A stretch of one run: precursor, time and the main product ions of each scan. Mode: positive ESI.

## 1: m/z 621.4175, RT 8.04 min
170.940	29
188.944	29
240.960	55
242.960	76
537.403	37
577.331	27
578.337	30
579.337	44
619.431	27
621.418	100

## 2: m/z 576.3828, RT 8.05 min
143.013	8
152.961	7
168.938	13
170.943	10
204.933	7
240.962	28
296.264	7
410.146	8
531.415	8
576.384	100

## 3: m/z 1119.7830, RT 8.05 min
116.050	6
172.113	6
268.024	8
471.107	17
472.108	14
473.105	23
474.100	6
537.397	100
538.401	43
539.396	14

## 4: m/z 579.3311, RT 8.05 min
122.098	15
190.945	27
240.963	100
242.956	49
409.145	20
411.142	34
576.388	71
576.880	35
577.378	28
579.340	28

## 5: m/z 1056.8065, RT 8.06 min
537.398	98
538.401	100
539.400	55
540.399	16

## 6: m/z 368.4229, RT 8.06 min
123.115	24
197.103	21
197.819	28
198.132	24
235.197	20
279.080	21
320.074	21
324.329	16
366.233	19
368.426	100

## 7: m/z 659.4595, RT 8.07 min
180.947	26
206.114	24
333.141	49
353.201	31
418.263	24
547.328	36
599.442	47
600.445	35
603.369	46
659.465	100

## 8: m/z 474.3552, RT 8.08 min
116.055	100
153.056	53
171.060	51
174.116	32
250.114	53
317.175	34
337.354	33
361.183	44
365.196	56
474.356	68

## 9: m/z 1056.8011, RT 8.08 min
537.397	100
538.400	96
539.399	50
540.400	16

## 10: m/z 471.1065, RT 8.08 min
116.051	90
172.116	89
173.075	56
197.088	79
234.014	58
249.074	100
302.812	49
361.024	64
362.255	52
465.683	54

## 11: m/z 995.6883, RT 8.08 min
122.103	18
477.321	26
478.330	30
479.330	20
488.245	16
537.394	100
537.488	14
538.398	35
539.401	18
572.391	14

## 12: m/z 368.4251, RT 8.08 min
100.124	18
102.095	29
157.097	19
238.247	19
308.082	23
320.096	21
321.104	21
328.078	21
351.176	21
368.426	100

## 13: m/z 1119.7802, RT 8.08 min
116.059	7
172.118	13
176.864	7
471.106	32
472.111	7
473.101	22
537.397	100
538.399	38
539.402	16
540.393	8

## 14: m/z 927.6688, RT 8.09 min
413.266	12
537.395	100
538.398	39
539.396	13
540.397	5

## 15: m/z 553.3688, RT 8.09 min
225.111	23
283.270	27
298.349	35
302.167	23
328.846	35
334.191	29
412.228	27
550.622	73
551.335	61
551.627	100

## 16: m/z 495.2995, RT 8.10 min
100.111	5
102.129	6
128.140	6
243.168	5
243.786	6
249.814	5
390.293	6
393.978	6
396.210	5
495.303	100

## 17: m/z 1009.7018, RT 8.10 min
495.300	39
496.304	12
537.395	100
538.399	35
539.396	8

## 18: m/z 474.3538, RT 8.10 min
125.063	20
172.115	34
210.053	22
249.066	86
250.068	29
305.130	100
361.193	87
362.220	30
363.233	25
417.252	28

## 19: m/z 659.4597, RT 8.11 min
218.154	76
228.140	85
256.133	64
274.145	90
275.154	59
292.153	85
343.187	52
426.253	63
546.307	58
598.408	100

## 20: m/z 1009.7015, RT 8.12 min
226.954	3
495.300	45
496.301	10
497.300	6
537.395	100
538.397	31
539.393	11

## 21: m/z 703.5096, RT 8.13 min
187.116	10
192.107	10
428.265	9
462.243	10
479.257	15
591.393	38
591.667	10
592.385	11
700.943	10
703.513	100

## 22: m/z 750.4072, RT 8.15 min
331.144	4
487.182	4
653.321	6
693.348	31
694.347	9
695.352	8
709.381	100
710.383	53
711.381	66
712.382	30

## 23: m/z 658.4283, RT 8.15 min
201.131	20
246.153	32
256.136	20
292.154	39
374.158	25
427.261	18
486.279	23
546.306	25
598.410	43
658.436	100

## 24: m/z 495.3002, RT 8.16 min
129.983	40
156.138	37
176.142	41
303.061	41
345.267	40
349.131	34
352.098	44
432.473	35
449.361	39
495.293	100

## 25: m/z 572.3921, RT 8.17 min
174.128	16
175.111	18
202.122	32
220.132	17
248.128	39
266.140	22
400.248	31
460.265	31
512.371	23
572.393	100

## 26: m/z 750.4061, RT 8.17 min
487.183	4
653.322	4
693.352	23
694.352	9
695.343	10
696.360	5
709.381	100
710.383	53
711.382	55
712.382	22

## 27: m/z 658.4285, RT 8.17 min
201.130	49
228.140	35
246.144	62
274.138	61
292.160	67
310.158	31
486.284	54
546.301	49
598.398	34
658.431	100

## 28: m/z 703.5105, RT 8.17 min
200.954	9
367.125	14
479.252	17
535.315	10
537.395	17
553.487	10
591.382	32
592.381	25
692.528	10
703.508	100

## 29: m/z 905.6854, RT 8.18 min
125.134	13
133.083	11
321.082	11
321.981	11
322.864	10
422.027	10
537.396	100
538.400	21
539.396	20
903.600	10

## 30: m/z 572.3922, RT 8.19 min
174.126	12
202.125	49
247.106	14
248.128	27
266.139	19
348.140	12
400.246	33
460.270	46
512.364	19
572.388	100

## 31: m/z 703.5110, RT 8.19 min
258.976	8
451.281	7
463.429	7
479.259	21
539.398	12
587.935	7
591.386	32
592.390	9
699.416	7
703.511	100

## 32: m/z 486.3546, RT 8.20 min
175.052	10
202.999	10
262.111	25
263.114	10
311.303	10
374.227	78
375.232	16
421.218	10
453.652	10
486.359	100

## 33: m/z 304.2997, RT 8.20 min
105.072	43
155.886	58
172.097	55
196.111	56
196.873	49
212.235	100
234.110	45
263.150	48
274.044	44
274.138	48

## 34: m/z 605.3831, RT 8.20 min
190.126	10
283.280	10
315.196	11
474.328	11
503.226	9
537.395	100
537.486	10
538.395	57
539.385	21
603.403	15

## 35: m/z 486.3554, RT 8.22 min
244.095	9
249.830	8
262.109	24
263.109	12
268.139	9
373.837	9
374.232	45
375.229	33
456.340	8
486.355	100

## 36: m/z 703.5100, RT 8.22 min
158.964	6
443.695	6
479.255	15
480.260	7
481.272	8
537.391	12
591.391	28
592.386	11
613.205	5
703.511	100

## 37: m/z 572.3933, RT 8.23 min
107.963	74
108.080	90
175.105	95
202.135	81
231.018	74
287.149	74
304.146	91
443.049	83
506.334	79
513.383	100

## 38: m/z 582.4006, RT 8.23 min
170.933	6
242.956	7
243.125	6
306.079	6
411.149	7
412.146	10
447.404	5
502.178	6
580.351	8
582.405	100

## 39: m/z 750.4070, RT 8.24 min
387.208	5
653.320	6
693.349	27
694.354	12
695.348	14
696.355	5
709.381	100
710.384	48
711.381	63
712.382	24

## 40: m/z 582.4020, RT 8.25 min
185.896	5
242.954	8
244.958	9
283.254	5
505.339	6
545.034	7
568.031	8
579.359	6
580.477	6
582.404	100

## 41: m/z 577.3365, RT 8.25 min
168.939	33
170.940	21
240.962	100
242.958	48
409.149	58
410.166	27
411.149	32
507.436	22
575.410	52
575.655	22

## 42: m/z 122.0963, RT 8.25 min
106.065	100
107.073	68
108.073	50
122.094	67

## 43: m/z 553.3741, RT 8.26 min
174.126	29
238.049	30
313.174	49
319.145	34
325.121	28
550.626	100
550.700	32
551.400	44
551.635	69
553.378	48

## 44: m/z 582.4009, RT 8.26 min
158.968	11
170.942	7
226.944	8
242.963	7
282.280	10
411.153	6
577.099	6
580.342	11
580.407	7
582.403	100

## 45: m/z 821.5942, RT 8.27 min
184.889	8
211.144	8
217.083	8
226.954	10
302.818	7
341.096	8
341.265	7
553.384	7
735.484	7
821.599	100

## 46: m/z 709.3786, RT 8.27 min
125.099	33
184.882	28
227.204	28
593.395	27
693.351	29
706.811	32
707.152	28
707.479	51
707.523	49
709.379	100

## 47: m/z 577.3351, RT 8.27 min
168.938	25
194.951	23
239.128	22
240.959	100
242.961	57
243.959	22
253.217	25
393.283	22
409.147	33
575.412	46

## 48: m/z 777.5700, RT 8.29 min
216.924	5
226.950	10
262.992	6
265.165	6
420.785	6
514.830	5
765.284	6
775.366	7
775.523	6
777.568	100

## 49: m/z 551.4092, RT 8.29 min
174.129	49
194.162	50
195.936	52
298.347	72
299.347	43
313.189	63
428.945	46
490.208	52
519.333	61
551.410	100

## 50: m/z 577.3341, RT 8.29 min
134.949	30
168.940	38
180.934	30
218.975	30
240.958	70
242.957	100
409.137	43
409.152	49
575.401	64
575.499	30

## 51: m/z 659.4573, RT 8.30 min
223.146	56
231.021	40
333.144	37
353.212	37
381.275	52
465.336	44
487.309	50
599.440	56
600.440	47
659.459	100

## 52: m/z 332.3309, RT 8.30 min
167.993	43
168.192	44
177.027	51
233.098	41
240.269	60
242.269	34
289.146	100
301.182	33
314.246	38
315.147	34

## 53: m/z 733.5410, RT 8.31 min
158.965	13
175.951	6
242.929	11
243.954	9
459.227	6
494.819	8
525.355	7
559.308	7
673.536	6
733.539	100

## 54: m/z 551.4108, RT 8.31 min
136.073	39
220.099	30
248.978	30
298.355	29
311.294	41
421.773	30
509.311	54
510.342	32
549.326	34
551.411	100

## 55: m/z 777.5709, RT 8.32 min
134.997	17
371.271	18
402.218	18
423.201	17
441.287	18
774.537	19
775.535	21
775.603	18
775.758	22
777.566	100

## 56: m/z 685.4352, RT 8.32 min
121.927	22
129.987	21
177.111	22
186.088	20
227.206	20
283.261	20
320.864	20
653.466	20
682.443	31
685.428	100

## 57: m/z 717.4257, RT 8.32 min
172.991	20
184.887	37
226.949	37
228.146	36
381.296	28
497.280	100
498.273	23
649.412	20
715.443	21
717.436	22

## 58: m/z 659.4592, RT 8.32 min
124.101	34
129.984	51
223.144	65
225.159	36
232.806	35
252.866	48
320.871	51
353.209	100
599.444	54
659.465	94

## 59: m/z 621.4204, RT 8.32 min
240.959	59
242.955	46
309.319	24
339.110	22
375.228	24
409.152	38
411.143	31
578.337	26
619.409	22
621.418	100

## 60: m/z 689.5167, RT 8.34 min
256.907	5
286.168	5
599.710	5
653.318	5
662.066	5
678.524	5
686.435	27
687.446	8
687.519	5
689.513	100

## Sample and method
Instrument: maXis
Study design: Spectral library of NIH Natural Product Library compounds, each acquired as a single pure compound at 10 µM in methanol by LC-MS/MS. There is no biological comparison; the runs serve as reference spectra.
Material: natural product library compound MLS001139239
Run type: standard
Method: Bruker maXis qTOF, positive ESI, C18 reversed phase LC-MS/MS
Dataset: NIH Natural Products Library
MassIVE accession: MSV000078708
